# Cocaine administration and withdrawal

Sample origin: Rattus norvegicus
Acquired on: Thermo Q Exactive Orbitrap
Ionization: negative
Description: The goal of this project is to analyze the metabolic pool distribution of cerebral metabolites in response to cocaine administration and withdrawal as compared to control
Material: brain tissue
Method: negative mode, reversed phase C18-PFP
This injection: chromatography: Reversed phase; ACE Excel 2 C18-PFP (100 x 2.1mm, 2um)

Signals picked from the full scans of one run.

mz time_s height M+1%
310.4 278 1.0e4 -
557.6 278 8.1e3 -
388.3 278 7.0e3 -
366.2 278 6.8e3 -
446.3 278 6.2e3 -
424.3 279 1.0e4 -
504.6 279 6.6e3 -
399.2 279 1.1e4 34
631.2 279 1.0e4 -
610.4 279 1.0e4 -
463.4 279 7.7e3 -
421.1 279 6.9e3 -
398.3 279 6.4e3 -
299.3 280 2.9e4 23
649.3 280 1.4e4 50
398.8 280 1.2e4 -
227.2 280 1.2e4 -
626.8 280 1.0e4 -
403.3 280 9.7e3 -
671.2 280 9.3e3 39
877.5 280 7.2e3 -
901.5 280 7.2e3 -
783.9 280 7.0e3 -
338.3 280 6.3e3 -
795.2 280 6.2e3 47
416.9 280 2.9e4 32
667.3 280 1.9e4 -
689.4 280 1.4e4 66
645.0 280 1.1e4 49
605.8 280 6.7e3 -
470.3 280 6.2e3 -
431.2 280 5.8e3 -
439.3 281 1.8e4 -
522.7 281 1.1e4 -
375.1 281 7.1e3 -
414.3 281 6.7e3 -
974.8 282 7.6e3 -
167.0 283 1.2e4 -
447.8 283 1.1e4 -
253.2 283 9.3e3 -
269.1 283 8.2e3 -
364.2 283 3.5e4 27
225.1 283 9.6e3 -
448.1 283 6.3e3 -
357.3 284 3.4e4 26
339.2 284 2.1e4 -
271.2 284 1.2e4 -
999.0 284 7.1e3 -
377.2 284 2.6e4 29
315.2 284 1.2e4 -
399.3 284 1.1e4 -
487.5 284 9.6e3 -
395.3 285 7.4e3 -
206.9 285 6.5e3 -
301.2 285 1.1e4 21
356.6 285 9.6e3 -
440.4 285 9.3e3 -
438.4 286 6.4e3 -
250.8 286 1.3e4 -
401.0 287 9.5e3 -
425.2 287 2.1e4 34
303.2 287 1.3e4 24
320.2 287 8.8e3 -
193.1 287 7.3e3 -
356.2 287 1.5e4 -
213.1 287 1.4e4 15
281.2 287 9.2e3 -
272.9 287 7.4e3 -
868.8 288 7.3e3 -
464.1 288 6.4e3 -
227.1 289 1.6e4 -
348.0 289 1.0e4 -
502.4 289 9.6e3 -
228.4 289 8.3e3 -
350.1 289 7.0e3 -
315.3 289 9.5e3 -
502.2 289 8.0e3 -
507.0 289 7.8e3 -
880.3 289 6.5e3 -
527.1 289 6.0e3 -
406.3 290 2.6e4 42
317.2 290 2.2e4 23
477.3 290 1.1e4 -
428.3 290 9.4e3 38
209.1 290 6.9e3 -
379.3 290 1.3e4 -
405.3 290 1.0e4 -
859.4 290 8.6e3 34
345.5 291 3.4e4 -
344.5 291 2.8e4 -
343.5 291 1.6e4 -
327.2 291 1.6e4 28
340.4 291 7.0e3 -
172.1 291 6.9e3 -
335.2 292 3.4e4 27
857.2 292 2.8e4 -
861.4 292 2.1e4 -
453.3 292 1.2e4 41
325.3 292 1.1e4 -
419.1 292 1.1e4 -
156.1 292 3.7e4 -
213.2 292 2.8e4 17
693.5 292 2.2e4 52
337.3 292 1.6e4 -
563.4 292 1.2e4 41
270.3 292 8.6e3 -
441.2 292 8.5e3 -
915.1 292 8.3e3 -
912.8 292 7.9e3 -
217.2 292 6.4e3 -
287.3 293 3.3e4 22
455.4 293 2.2e4 32
431.3 293 1.5e4 -
309.3 293 9.5e3 31
383.3 293 9.3e3 -
180.2 293 8.7e3 -
239.2 293 7.1e3 26
477.3 293 6.6e3 -
698.0 293 6.6e3 -
394.3 294 3.2e4 32
481.2 294 1.5e4 -
502.9 294 1.2e4 -
348.3 294 8.2e3 -
877.5 294 5.9e3 -
229.1 294 2.2e4 24
355.2 294 1.4e4 -
357.3 294 1.3e4 -
944.8 294 1.3e4 -
994.2 294 1.0e4 -
422.3 294 9.9e3 -
491.3 294 7.4e3 -
228.3 294 7.0e3 -
387.2 294 6.4e3 -
480.3 294 6.2e3 -
358.4 294 6.0e3 -
381.2 294 3.6e4 38
236.1 294 3.4e4 -
380.2 294 2.0e4 -
979.0 294 1.4e4 -
888.9 294 1.4e4 -
195.1 294 1.4e4 -
279.2 294 9.7e3 -
303.2 294 9.0e3 -
890.6 294 8.7e3 -
307.2 294 8.2e3 -
282.2 294 8.0e3 -
518.4 294 7.0e3 -
599.3 294 6.2e3 -
215.2 295 3.7e4 -
281.2 295 2.1e4 -
187.2 295 1.8e4 -
257.2 295 1.1e4 -
311.3 295 2.2e4 -
433.4 295 1.0e4 -
384.4 295 7.6e3 -
496.3 295 6.4e3 -
183.1 295 1.1e4 -
975.2 295 9.1e3 -
312.3 295 8.1e3 -
975.8 295 6.7e3 -
286.9 295 5.8e3 -
535.4 296 1.5e4 -
977.9 296 9.0e3 -
964.7 296 8.3e3 -
329.3 296 7.0e3 -
390.2 296 6.7e3 -
483.2 296 9.8e3 -
342.2 296 8.6e3 -
505.3 296 7.2e3 -
315.2 297 1.1e4 -
488.1 297 7.5e3 -
611.4 297 5.9e3 46
253.2 297 1.9e4 -
250.2 297 1.6e4 -
487.3 297 9.1e3 -
272.9 297 8.3e3 -
254.3 297 6.3e3 -
484.3 297 6.1e3 -
319.3 298 3.0e4 25
340.3 298 1.0e4 -
327.3 298 9.6e3 -
339.3 298 2.5e4 -
407.2 298 1.7e4 -
207.1 298 1.1e4 -
211.1 298 1.1e4 -
457.3 298 9.4e3 45
765.6 298 8.7e3 -
847.4 298 6.6e3 -
358.2 298 6.2e3 -
219.2 298 5.7e3 -
756.1 298 5.7e3 -
449.2 299 3.1e4 28
400.3 299 1.7e4 -
399.3 299 1.2e4 -
344.3 299 9.3e3 -
454.3 299 8.3e3 -
389.4 299 8.3e3 -
371.2 299 6.5e3 -
390.3 299 5.8e3 -
536.4 299 1.7e4 41
519.3 299 1.6e4 46
277.2 299 1.2e4 -
475.5 299 1.1e4 -
602.2 299 8.9e3 -
350.3 299 8.2e3 -
583.4 299 7.4e3 36
413.2 299 6.9e3 -
351.2 299 6.8e3 -
603.2 299 5.8e3 -
538.4 299 5.7e3 -
511.1 300 3.1e4 19
248.2 300 2.7e4 16
195.1 300 2.5e4 16
250.4 300 1.2e4 -
432.3 300 6.3e3 -
803.3 300 3.3e4 48
325.3 300 2.4e4 -
464.3 300 2.4e4 36
844.9 300 1.3e4 72
894.2 300 1.2e4 -
510.2 300 1.1e4 -
868.3 300 9.0e3 -
504.4 300 7.6e3 -
485.1 300 7.1e3 -
343.3 300 1.7e4 -
847.0 300 1.1e4 -
443.3 300 9.7e3 -
499.3 300 8.9e3 -
899.2 300 8.8e3 -
858.0 300 7.6e3 -
892.2 300 7.5e3 -
824.7 300 6.8e3 -
506.3 300 6.7e3 -
893.8 300 6.4e3 -
831.5 301 1.4e4 78
915.2 301 1.4e4 60
466.5 301 1.0e4 -
594.5 301 9.4e3 -
825.4 301 7.2e3 65
580.9 301 6.2e3 -
995.3 301 6.1e3 -
786.4 301 6.0e3 -
809.4 301 3.7e4 -
239.2 301 3.4e4 -
257.2 301 3.0e4 23
292.1 301 2.9e4 -
453.1 301 2.7e4 -
943.5 301 1.8e4 42
903.2 301 1.6e4 -
596.9 301 1.4e4 -
921.2 301 1.2e4 -
859.7 301 1.2e4 87
607.2 301 1.2e4 -
574.9 301 9.5e3 -
437.2 301 9.2e3 -
950.6 301 9.0e3 -
505.0 301 8.9e3 -
553.1 301 8.5e3 -
467.3 301 8.0e3 -
323.3 301 7.7e3 -
629.2 301 7.6e3 -
699.6 301 6.0e3 -
473.2 301 5.9e3 -
447.2 302 3.7e4 28
429.3 302 1.9e4 -
211.2 302 1.9e4 -
313.3 302 1.9e4 -
217.2 302 1.6e4 -
619.0 302 9.7e3 -
513.0 302 9.4e3 -
996.0 302 8.8e3 -
189.1 302 8.3e3 -
532.4 302 8.2e3 -
702.4 302 7.2e3 -
215.2 302 6.6e3 -
630.4 302 6.6e3 -
486.2 302 6.1e3 -
384.3 302 5.9e3 -
540.2 302 5.8e3 -
855.0 302 5.7e3 -
235.2 302 2.7e4 -
341.3 302 2.1e4 -
632.7 302 6.9e3 -
533.4 302 6.8e3 -
431.4 302 5.7e3 -
227.1 303 3.2e4 22
299.1 303 3.2e4 -
449.3 303 2.4e4 -
195.1 303 2.1e4 -
101.0 303 1.4e4 -
311.2 303 1.2e4 -
167.0 303 1.2e4 -
582.2 303 6.9e3 -
468.3 303 6.4e3 -
302.2 303 6.2e3 -
509.3 303 5.8e3 -
608.5 303 1.2e4 -
334.5 303 1.0e4 -
326.4 303 9.2e3 -
871.0 303 7.9e3 -
298.4 303 7.8e3 -
537.3 303 7.7e3 -
335.3 303 1.4e4 -
914.5 303 8.4e3 -
538.5 303 7.9e3 -
946.7 303 7.7e3 -
904.5 303 7.5e3 -
441.3 303 7.1e3 -
938.2 303 6.0e3 -
370.4 303 5.7e3 -
230.2 304 1.7e4 21
353.1 304 1.6e4 -
206.3 304 1.0e4 -
358.1 304 1.0e4 -
951.5 304 8.6e3 -
932.4 304 6.7e3 -
386.3 304 6.7e3 -
645.4 304 6.3e3 -
396.2 304 1.1e4 -
769.0 304 1.1e4 -
505.4 304 1.1e4 -
545.3 304 7.7e3 -
935.0 304 7.6e3 -
980.5 304 7.6e3 -
481.3 304 6.7e3 -
458.3 304 6.4e3 -
527.1 304 5.8e3 -
799.8 304 5.7e3 -
802.2 304 5.7e3 -
239.1 305 2.3e4 21
361.0 305 1.7e4 -
291.2 305 1.5e4 -
383.0 305 1.2e4 -
525.4 305 1.1e4 56
786.5 305 8.5e3 -
939.2 305 8.2e3 -
506.4 305 7.1e3 -
819.4 305 6.9e3 -
939.8 305 6.6e3 -
826.6 305 6.1e3 -
524.4 305 6.0e3 -
916.0 305 5.9e3 -
149.1 305 5.9e3 -
185.1 305 2.8e4 18
965.3 305 1.3e4 -
958.3 305 1.3e4 -
385.3 305 1.1e4 -
987.1 305 9.1e3 -
883.1 305 6.8e3 -
755.2 305 6.3e3 -
517.3 305 1.6e4 -
228.8 305 1.6e4 -
945.5 305 1.2e4 -
518.3 305 9.8e3 -
871.4 305 7.2e3 -
597.3 305 5.9e3 -
209.2 306 2.5e4 13
479.3 306 1.7e4 48
412.2 306 1.0e4 -
310.5 306 7.3e3 -
357.2 306 7.1e3 -
725.1 306 6.1e3 -
265.2 306 2.3e4 31
263.2 306 1.5e4 -
932.0 306 1.4e4 -
367.3 306 9.2e3 -
521.4 306 6.7e3 -
950.0 306 6.7e3 -
501.3 306 6.7e3 -
511.5 306 6.2e3 -
665.5 306 6.0e3 -
315.3 307 3.4e4 -
901.4 307 9.7e3 -
314.6 307 9.3e3 -
859.2 307 8.3e3 -
951.0 307 8.1e3 -
842.9 307 7.3e3 -
349.2 307 7.0e3 -
609.4 307 7.0e3 -
631.5 307 7.0e3 -
336.5 307 6.9e3 -
806.7 307 6.2e3 -
193.2 307 5.8e3 -
301.1 307 2.6e4 -
979.6 307 1.6e4 -
856.3 307 8.1e3 -
549.5 307 7.1e3 -
410.4 307 6.7e3 -
705.4 307 6.7e3 -
754.9 307 6.6e3 -
785.9 307 6.3e3 -
943.0 307 5.9e3 -
463.4 308 2.0e4 36
981.1 308 1.0e4 -
611.4 308 8.8e3 59
499.4 308 8.5e3 -
832.1 308 8.5e3 -
703.2 308 8.3e3 -
764.4 308 7.5e3 -
264.5 308 7.4e3 -
